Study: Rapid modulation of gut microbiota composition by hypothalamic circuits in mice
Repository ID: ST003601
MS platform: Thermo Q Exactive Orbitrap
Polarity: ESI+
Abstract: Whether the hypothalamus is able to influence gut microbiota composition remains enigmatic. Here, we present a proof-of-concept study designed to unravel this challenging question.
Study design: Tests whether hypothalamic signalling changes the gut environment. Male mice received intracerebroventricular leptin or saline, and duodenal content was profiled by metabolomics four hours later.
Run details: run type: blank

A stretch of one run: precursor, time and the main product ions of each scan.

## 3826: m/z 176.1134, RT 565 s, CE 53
Peak m/z = 68.6473 70.3186 92.0030 111.0812 129.1048
Intensity = 87 85 101 293 999

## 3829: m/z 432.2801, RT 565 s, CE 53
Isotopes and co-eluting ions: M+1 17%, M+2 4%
Peak m/z = 89.0598 92.0011 151.1063 415.2560 432.2820
Intensity = 615 445 149 999 666

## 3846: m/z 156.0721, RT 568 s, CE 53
Peak m/z = 58.0656 60.0569 63.0176 77.0276 78.0672 91.0399 107.0655 109.0635 138.0487 156.0721
Intensity = 82 999 879 76 60 109 161 544 308 96

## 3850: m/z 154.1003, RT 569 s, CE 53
Peak m/z = 51.0387 59.9627 60.0566 64.0503 73.0469 89.0683 91.0576 91.0705 92.0007 109.0812 118.0662 136.0902 154.1004
Intensity = 41 39 45 149 188 42 686 598 100 129 53 101 999

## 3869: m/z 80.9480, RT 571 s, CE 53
Peak m/z = 53.9979 54.0343
Intensity = 373 999

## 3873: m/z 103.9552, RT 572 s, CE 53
Peak m/z = 58.0655 60.0810 62.2147 69.2863 77.1430
Intensity = 737 999 214 253 230

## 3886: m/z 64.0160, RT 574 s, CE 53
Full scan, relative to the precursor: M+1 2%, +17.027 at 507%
Peak m/z = 54.8105 64.0184
Intensity = 351 999

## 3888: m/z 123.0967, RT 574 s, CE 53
Peak m/z = 58.0647 59.0680 76.0879 76.0943 77.0913
Intensity = 318 195 999 218 280

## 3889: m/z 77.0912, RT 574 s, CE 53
Peak m/z = 59.0680 60.0569 61.0647 77.0913
Intensity = 999 72 320 537

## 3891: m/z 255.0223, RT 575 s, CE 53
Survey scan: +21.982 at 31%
Peak m/z = 59.0679 77.0913 90.9034 153.9359 172.2146 213.9958 232.0069 255.0220
Intensity = 336 999 127 59 61 360 184 180

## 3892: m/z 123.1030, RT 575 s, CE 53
Peak m/z = 58.0647 59.0680 76.0879 76.0943 77.0913
Intensity = 317 178 999 235 283

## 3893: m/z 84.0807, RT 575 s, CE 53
Peak m/z = 80.8883 84.0811
Intensity = 383 999

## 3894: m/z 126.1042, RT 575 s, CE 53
Peak m/z = 50.4817 54.2827 59.0681 66.4881 67.6902 77.0913 84.9113 99.6562
Intensity = 56 54 378 64 60 999 69 67

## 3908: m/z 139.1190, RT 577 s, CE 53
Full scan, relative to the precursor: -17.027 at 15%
Peak m/z = 74.0868 92.1104 121.0397
Intensity = 175 999 340

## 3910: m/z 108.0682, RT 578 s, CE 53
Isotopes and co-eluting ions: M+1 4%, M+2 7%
Peak m/z = 56.1518 77.2939 82.0131 91.7348
Intensity = 735 999 836 797

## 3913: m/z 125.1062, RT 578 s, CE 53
Peak m/z = 59.0679 60.0742 61.0649 76.0879 77.0186 77.0914 78.0976 92.0016 125.1072
Intensity = 244 229 88 70 62 471 999 65 191

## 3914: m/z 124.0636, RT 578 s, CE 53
Peak m/z = 59.0680 61.0647 77.0914
Intensity = 326 53 999

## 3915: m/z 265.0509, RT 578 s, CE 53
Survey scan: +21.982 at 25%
Peak m/z = 56.9426 59.0680 61.0647 77.0913 78.0855 104.9946 128.8715 146.0326 196.0312 218.0416 224.0245 242.0357 265.0529
Intensity = 50 379 112 999 41 44 49 50 73 75 402 66 118

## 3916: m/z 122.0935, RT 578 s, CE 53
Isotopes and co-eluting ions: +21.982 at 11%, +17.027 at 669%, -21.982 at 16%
Peak m/z = 57.0612 58.0646 75.0846 76.0879 88.9496 122.0966
Intensity = 211 80 999 160 74 946

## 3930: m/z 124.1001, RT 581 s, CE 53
Peak m/z = 59.0681 61.0647 77.0914
Intensity = 313 54 999

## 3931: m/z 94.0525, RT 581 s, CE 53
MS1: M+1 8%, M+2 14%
Peak m/z = 52.0186 53.0805 67.0419 94.0527
Intensity = 999 280 358 542

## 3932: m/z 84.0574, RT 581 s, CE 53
Peak m/z = 69.0167 84.0556
Intensity = 580 999

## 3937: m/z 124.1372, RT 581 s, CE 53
Peak m/z = 59.0681 61.0648 77.0914
Intensity = 318 53 999

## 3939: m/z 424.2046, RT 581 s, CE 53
Peak m/z = 59.0681 72.9371 77.0914 92.0054 100.9928 184.0082 301.1128
Intensity = 443 157 999 279 98 114 539

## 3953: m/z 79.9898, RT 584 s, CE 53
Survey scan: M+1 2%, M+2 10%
Peak m/z = 50.6484 51.6133 56.5827 58.5639 63.3064
Intensity = 949 793 921 952 999

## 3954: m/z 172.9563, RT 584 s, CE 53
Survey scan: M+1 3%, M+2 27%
Peak m/z = 52.7027 53.9393 55.3123 58.9445 59.6658 101.3588
Intensity = 928 896 896 885 772 999

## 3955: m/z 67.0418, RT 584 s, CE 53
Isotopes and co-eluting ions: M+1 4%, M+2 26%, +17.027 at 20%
Peak m/z = 51.2902 58.7518 65.1201
Intensity = 968 999 939

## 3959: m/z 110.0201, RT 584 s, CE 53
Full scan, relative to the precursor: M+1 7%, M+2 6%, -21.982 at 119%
Peak m/z = 69.0449 92.0016
Intensity = 999 765

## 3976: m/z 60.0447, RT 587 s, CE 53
Peak m/z = 53.8143 60.0448
Intensity = 41 999

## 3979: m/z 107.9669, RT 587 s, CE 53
Peak m/z = 59.9949 94.0655
Intensity = 999 911

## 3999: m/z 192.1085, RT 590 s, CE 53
Peak m/z = 57.0524 70.0556 98.0779 101.0695 111.0650 114.0729 127.0762 130.0678 145.0999 156.0747 174.0851 192.1089
Intensity = 48 124 999 429 58 125 329 375 796 115 310 65

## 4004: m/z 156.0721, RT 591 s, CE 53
Peak m/z = 58.0655 60.0570 63.0177 70.0557 92.0047 98.0778 107.0657 109.0634 127.0762 138.0488 156.0746
Intensity = 448 999 829 199 85 351 210 504 419 290 225

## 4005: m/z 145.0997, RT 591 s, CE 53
Peak m/z = 62.9294 98.0779 103.9556 121.9664 145.0997
Intensity = 999 188 52 632 58

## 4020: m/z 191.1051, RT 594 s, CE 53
Peak m/z = 69.0523 97.0745 98.0779 100.0661 101.0695 113.0695 126.0729 129.0644 130.0678 144.0962 145.0998 155.0712 173.0817 191.1050
Intensity = 84 999 378 331 235 126 364 337 135 800 117 132 418 81

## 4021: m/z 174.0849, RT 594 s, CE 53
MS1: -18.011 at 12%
Peak m/z = 55.0368 57.0524 70.0555 83.0588 98.0779 101.0695 111.0651 127.0762 130.0678 156.0746 174.0849
Intensity = 51 114 128 51 268 999 148 342 836 152 48

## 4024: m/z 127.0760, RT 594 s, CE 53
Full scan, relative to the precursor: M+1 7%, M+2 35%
Peak m/z = 70.0555 86.0603 98.0779 127.0762
Intensity = 273 73 999 420

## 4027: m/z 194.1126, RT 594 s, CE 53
Peak m/z = 58.0658 70.0557 98.0780 101.0694 103.0743 107.0493 127.0763 129.0813 130.0685 132.0727 135.0446 145.1003 147.1044 176.0898
Intensity = 97 90 999 363 78 357 135 105 102 257 370 408 269 292

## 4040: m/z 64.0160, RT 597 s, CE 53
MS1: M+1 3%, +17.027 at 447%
Peak m/z = 50.7729 64.0187
Intensity = 259 999

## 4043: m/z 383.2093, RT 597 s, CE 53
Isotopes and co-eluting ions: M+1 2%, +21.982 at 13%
Peak m/z = 57.0525 70.0555 98.0779 101.0694 111.0652 114.0731 127.0762 130.0678 145.0999 156.0747 174.0851 192.1088
Intensity = 50 128 999 436 50 90 286 315 641 127 169 733

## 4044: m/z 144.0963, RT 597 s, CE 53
Peak m/z = 54.0468 62.9293 69.0521 70.0556 92.0042 97.0745 98.0778 113.0697 126.0729 144.0966
Intensity = 52 130 159 80 114 999 265 143 109 298

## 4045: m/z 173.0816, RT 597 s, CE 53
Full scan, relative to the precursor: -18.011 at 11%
Peak m/z = 57.0524 69.0524 97.0746 98.0780 100.0660 101.0695 110.0615 111.0647 117.1223 126.0726 129.0644 130.0676 155.0714 173.0794
Intensity = 101 93 466 96 974 634 106 104 97 362 999 260 200 236

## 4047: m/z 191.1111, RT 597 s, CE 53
Peak m/z = 69.0522 97.0746 98.0779 100.0661 101.0695 113.0695 126.0729 127.0761 129.0644 130.0678 144.0962 145.0999 155.0711 173.0818
Intensity = 88 999 404 323 229 142 387 77 388 156 868 117 141 383

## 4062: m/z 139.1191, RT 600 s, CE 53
Peak m/z = 56.0496 70.0560 74.0868 79.0289 92.1103 98.0778 121.0398
Intensity = 44 41 109 45 999 217 480

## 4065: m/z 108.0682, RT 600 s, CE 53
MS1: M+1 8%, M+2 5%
Peak m/z = 54.7090 56.9054 56.9591 61.5834 73.5348 87.4008 91.7114
Intensity = 771 791 778 999 871 858 954

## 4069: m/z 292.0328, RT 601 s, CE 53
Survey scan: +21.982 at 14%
Peak m/z = 92.0024 110.0598 136.8220 162.9676
Intensity = 999 309 327 315

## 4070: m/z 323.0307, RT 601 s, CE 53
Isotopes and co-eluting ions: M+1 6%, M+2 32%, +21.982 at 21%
Peak m/z = 58.0257 62.9349 90.9033 98.0780 114.0729 127.0759 145.1001 161.1716 282.0056
Intensity = 140 142 362 999 419 281 198 149 817

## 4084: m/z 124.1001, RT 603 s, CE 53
Peak m/z = 59.0680 61.0647 77.0914
Intensity = 293 53 999

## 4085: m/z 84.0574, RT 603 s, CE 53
Peak m/z = 54.9916 65.0668
Intensity = 999 941

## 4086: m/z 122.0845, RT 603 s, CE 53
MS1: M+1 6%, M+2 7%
Peak m/z = 75.0757 122.0846
Intensity = 999 207

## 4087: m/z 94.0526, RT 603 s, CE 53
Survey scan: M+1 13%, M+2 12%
Peak m/z = 52.0186 53.0264 61.1173 62.9310 92.3782
Intensity = 999 516 358 460 446

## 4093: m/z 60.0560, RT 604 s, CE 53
Peak m/z = 60.0448 60.0560 60.0812
Intensity = 158 999 595

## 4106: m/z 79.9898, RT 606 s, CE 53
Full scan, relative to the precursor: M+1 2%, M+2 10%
Peak m/z = 56.3494
Intensity = 999

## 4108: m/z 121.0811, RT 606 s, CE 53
Peak m/z = 74.0724 75.0757 121.0812
Intensity = 999 172 212

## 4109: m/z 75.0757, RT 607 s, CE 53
Peak m/z = 52.3747 53.4769 58.0291 71.2552 75.0757
Intensity = 13 14 19 15 999

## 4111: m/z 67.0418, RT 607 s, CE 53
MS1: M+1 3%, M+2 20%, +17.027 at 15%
Peak m/z = 50.9550 53.9065 58.0021 58.5192
Intensity = 982 944 973 999

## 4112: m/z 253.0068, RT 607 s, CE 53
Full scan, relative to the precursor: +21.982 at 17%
Peak m/z = 58.0300 75.0758 92.0014 115.9635 192.8814 211.9790 229.9915 253.0078
Intensity = 48 999 59 56 59 129 84 96

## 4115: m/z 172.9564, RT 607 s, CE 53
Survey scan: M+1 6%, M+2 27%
Peak m/z = 56.4947 73.6360 90.9061 92.0010 94.6888 106.1596 112.8299 115.7871 154.6998
Intensity = 741 926 883 999 919 907 855 883 961

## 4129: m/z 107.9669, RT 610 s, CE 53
Peak m/z = 63.0555 72.0485 92.0013 102.9777
Intensity = 444 421 999 460

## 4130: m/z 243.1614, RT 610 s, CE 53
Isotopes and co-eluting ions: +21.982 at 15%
Peak m/z = 75.0758 122.0847
Intensity = 999 699

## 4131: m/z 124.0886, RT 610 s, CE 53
Peak m/z = 59.0680 61.0646 75.0758 77.0914 124.0888
Intensity = 297 43 724 999 153

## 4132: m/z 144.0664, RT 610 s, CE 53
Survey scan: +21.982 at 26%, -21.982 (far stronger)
Peak m/z = 56.3371 67.4954 74.6607
Intensity = 925 873 999

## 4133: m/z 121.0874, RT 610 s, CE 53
Peak m/z = 74.0724 75.0758
Intensity = 999 183

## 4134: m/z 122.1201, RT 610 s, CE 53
Peak m/z = 75.0758
Intensity = 999

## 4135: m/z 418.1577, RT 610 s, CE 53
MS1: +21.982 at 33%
Peak m/z = 72.9371 73.0601 75.0758 122.0845 147.0053 178.0202 188.0318 297.0811 338.1077 418.1576
Intensity = 47 49 999 50 53 65 48 316 64 113

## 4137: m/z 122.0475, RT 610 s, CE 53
Peak m/z = 75.0758
Intensity = 999

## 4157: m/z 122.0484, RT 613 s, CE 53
Peak m/z = 75.0758
Intensity = 999

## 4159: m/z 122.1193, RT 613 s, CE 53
Peak m/z = 75.0757
Intensity = 999

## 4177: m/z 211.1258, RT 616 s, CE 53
Peak m/z = 75.0756 81.9874 92.0010 103.0262 103.0772 104.0739 148.0835 193.1026 211.1260
Intensity = 457 97 165 348 249 122 540 142 999

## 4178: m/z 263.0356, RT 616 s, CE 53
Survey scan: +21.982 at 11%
Peak m/z = 72.0230 75.0758 92.0032 178.0199 222.0094
Intensity = 46 999 88 135 235

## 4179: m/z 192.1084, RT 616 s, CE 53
Peak m/z = 56.0183 92.0031 98.0780 101.0691 130.0684 145.1001 183.9183
Intensity = 269 373 935 635 356 999 289

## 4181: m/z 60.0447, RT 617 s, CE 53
Peak m/z = 60.0560 60.0812
Intensity = 999 510

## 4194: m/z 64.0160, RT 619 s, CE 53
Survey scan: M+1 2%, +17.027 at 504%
Peak m/z = 52.4875 58.7035 64.0184
Intensity = 302 292 999

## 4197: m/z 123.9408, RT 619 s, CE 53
Peak m/z = 59.0680 61.0648 75.0757 77.0914
Intensity = 346 59 52 999

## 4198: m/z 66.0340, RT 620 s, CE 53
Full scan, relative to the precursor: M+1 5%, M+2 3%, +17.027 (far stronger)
Peak m/z = 57.1745 66.0341
Intensity = 26 999

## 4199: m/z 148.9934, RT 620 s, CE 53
Peak m/z = 50.5996 66.2833 66.2871 77.9320 87.6636 136.3589
Intensity = 733 821 826 800 999 993

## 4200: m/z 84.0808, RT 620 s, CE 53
Peak m/z = 56.9150 84.0810
Intensity = 400 999

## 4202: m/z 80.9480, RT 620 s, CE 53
Peak m/z = 53.9979 54.0343
Intensity = 442 999

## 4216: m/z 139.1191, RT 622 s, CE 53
Peak m/z = 70.0664 74.0867 92.1104 121.0400
Intensity = 42 138 999 126

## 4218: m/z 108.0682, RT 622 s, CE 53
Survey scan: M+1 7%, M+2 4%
Peak m/z = 52.8105 54.4898 55.6542 61.1568 63.4664 79.3869 83.3666 83.8160 86.6916 92.0023 93.1341 95.4370 103.2989
Intensity = 846 838 805 816 737 976 809 959 999 988 979 836 931

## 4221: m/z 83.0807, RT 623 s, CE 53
Peak m/z = 54.5188 72.6938 74.9678
Intensity = 852 915 999

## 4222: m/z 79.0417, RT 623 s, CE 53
Peak m/z = 52.0187 66.0341 79.0418
Intensity = 999 56 49

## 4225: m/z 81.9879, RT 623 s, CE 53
Peak m/z = 54.0343 55.0376 56.5099 58.5061 78.5129
Intensity = 854 999 406 393 456

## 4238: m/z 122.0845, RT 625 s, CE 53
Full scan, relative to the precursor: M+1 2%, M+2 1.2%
Peak m/z = 75.0758 122.0846
Intensity = 999 182

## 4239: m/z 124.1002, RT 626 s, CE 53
Peak m/z = 59.0680 61.0647 77.0913
Intensity = 304 54 999

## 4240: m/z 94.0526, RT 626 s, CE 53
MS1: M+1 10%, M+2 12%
Peak m/z = 52.0186 73.5505 74.3295 86.0662 94.0526
Intensity = 999 394 367 414 514

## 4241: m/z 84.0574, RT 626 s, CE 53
Peak m/z = 53.1314 56.0498 78.6547
Intensity = 999 930 913

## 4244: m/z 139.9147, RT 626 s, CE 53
Peak m/z = 51.2951 64.0847 64.8996 80.3949 99.2180
Intensity = 779 903 999 992 974

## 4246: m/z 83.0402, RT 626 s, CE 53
Peak m/z = 51.8466 53.3743 63.5283
Intensity = 727 877 999

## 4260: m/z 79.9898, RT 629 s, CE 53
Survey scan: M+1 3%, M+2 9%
Peak m/z = 72.0665 73.5957
Intensity = 950 999

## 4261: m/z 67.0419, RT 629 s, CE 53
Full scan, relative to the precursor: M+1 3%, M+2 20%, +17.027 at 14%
Peak m/z = 59.0722
Intensity = 999

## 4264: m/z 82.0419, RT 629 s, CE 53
Peak m/z = 54.0343 55.0375 61.4651 62.5378 72.4197 79.3542
Intensity = 356 999 288 404 380 323
